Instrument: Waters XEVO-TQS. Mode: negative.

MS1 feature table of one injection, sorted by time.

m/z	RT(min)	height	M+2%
173.108	12.60	7.2e6	-
173.236	12.60	6.0e6	-
197.116	12.60	4.8e6	-
197.244	12.60	3.8e6	-
254.542	12.60	3.7e6	-
220.804	12.60	2.8e6	-
296.986	12.60	2.7e6	-
309.021	12.60	2.5e6	-
241.994	12.60	1.9e6	-
293.273	12.60	1.7e6	-
118.945	12.65	5.6e6	-
154.542	12.65	4.6e6	-
420.855	12.65	3.8e6	-
253.133	12.65	2.9e6	-
199.165	12.65	2.4e6	-
292.697	12.65	2.3e6	-
205.055	12.65	2.3e6	-
233.096	12.65	1.7e6	-
256.206	12.69	3.6e6	-
198.973	12.69	2.8e6	-
284.438	12.69	2.4e6	-
292.953	12.69	2.3e6	-
425.144	12.69	2.0e6	-
284.502	12.69	1.6e6	-
479.427	12.74	3.6e6	-
284.374	12.74	3.3e6	-
420.727	12.74	3.2e6	-
265.361	12.74	2.9e6	-
498.631	12.74	2.8e6	-
268.946	12.74	2.7e6	-
135.527	12.74	2.6e6	-
204.991	12.74	2.3e6	-
498.823	12.74	2.3e6	-
155.054	12.78	5.5e6	-
155.182	12.78	4.7e6	-
255.758	12.78	3.9e6	-
177.014	12.78	2.8e6	-
311.390	12.78	2.7e6	-
292.889	12.78	2.5e6	-
116.833	12.78	2.3e6	-
